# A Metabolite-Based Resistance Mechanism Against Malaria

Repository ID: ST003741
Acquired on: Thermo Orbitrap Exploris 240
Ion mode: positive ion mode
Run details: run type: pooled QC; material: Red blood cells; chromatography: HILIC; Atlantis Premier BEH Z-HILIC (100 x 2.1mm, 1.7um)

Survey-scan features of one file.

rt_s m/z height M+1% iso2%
414 254.9907 4.2e4 - -
415 84.0806 2.7e5 6 -
415 230.1132 1.2e5 - -
415 100.0754 7.6e4 - -
415 167.0125 6.1e4 - -
415 455.1429 5.9e4 - -
415 303.0845 5.8e4 - -
415 221.0089 5.6e4 - -
415 325.0664 4.0e4 - -
415 241.9929 3.8e4 - -
416 194.1383 2.1e5 - -
416 160.0999 1.2e5 - -
416 200.1213 9.3e4 - -
416 233.0089 6.1e4 - -
416 174.0498 5.2e4 - -
416 222.0065 5.1e4 - -
416 161.0936 4.8e4 - -
416 459.3422 4.3e4 - -
416 313.0664 3.7e4 - -
417 210.1096 4.0e4 - -
417 264.0066 3.6e4 - -
418 130.1588 4.1e5 - -
418 192.9759 5.1e4 - -
418 216.1227 4.2e4 - -
419 132.1017 3.9e5 - -
419 88.0755 3.8e5 - -
419 204.1336 3.3e5 9 -
419 121.0870 1.2e5 - -
419 204.1033 8.1e4 - -
419 184.1329 7.6e4 - -
419 294.2270 3.8e4 - -
420 194.1172 4.3e5 - -
420 203.1318 2.1e5 - -
420 218.1496 2.1e5 - -
420 64.0156 1.6e5 - -
420 374.3007 1.4e5 28 -
420 70.0649 1.3e5 - -
420 243.1614 8.0e4 - -
420 362.2280 6.4e4 - -
421 388.3164 6.2e4 - -
421 195.1416 4.6e4 - -
421 146.9801 4.1e4 - -
421 116.1060 3.7e4 - -
421 298.1855 3.7e4 - -
421 185.1281 1.1e5 - -
421 221.0917 1.1e5 15 -
421 100.0755 9.1e4 - -
421 241.0945 8.2e4 - -
421 186.1122 8.1e4 - -
421 707.4897 6.8e4 - -
422 83.0602 2.1e5 - -
422 106.0860 1.7e5 - -
422 225.1206 1.4e5 - -
422 117.0673 5.6e4 - -
422 279.0929 3.9e4 - -
423 132.1016 3.5e5 - -
423 174.1067 5.1e4 - -
424 167.1540 7.5e4 - -
424 143.9587 4.9e4 - -
425 175.1438 4.6e5 9 -
425 74.0784 3.4e5 - -
425 146.0809 2.2e5 - -
425 79.0210 1.7e5 - -
425 237.0866 1.0e5 - -
426 259.0220 5.1e4 - -
426 188.9782 4.3e4 - -
426 445.3263 3.9e4 - -
426 212.0679 3.8e4 - -
427 120.0837 3.2e5 - -
427 494.8107 9.5e4 - -
427 196.0941 7.5e4 - -
427 151.0962 6.8e4 - -
427 283.1318 6.2e4 - -
427 239.9773 5.5e4 - -
427 121.0905 5.2e4 - -
427 116.0543 4.8e4 - -
428 74.0784 4.5e5 - -
428 158.0921 2.0e5 - -
428 218.9933 1.0e5 - -
428 186.9434 7.6e4 - -
428 288.0509 6.8e4 - -
428 138.0522 4.8e4 - -
428 289.0485 4.3e4 - -
429 113.1071 2.8e5 - -
429 403.1140 2.1e5 13 -
429 170.9696 1.3e5 - -
429 160.0342 1.1e5 - -
429 425.0960 1.1e5 - -
429 408.1307 1.0e5 - -
429 731.2385 7.4e4 45 -
429 240.9751 7.4e4 - -
429 217.9954 7.3e4 - -
429 176.0081 6.6e4 - -
429 430.1127 6.1e4 - -
429 402.1161 5.9e4 - -
429 260.9927 5.9e4 - -
429 310.0329 5.4e4 - -
429 123.0914 5.1e4 - -
429 778.5152 4.6e4 54 -
429 540.1589 4.3e4 - -
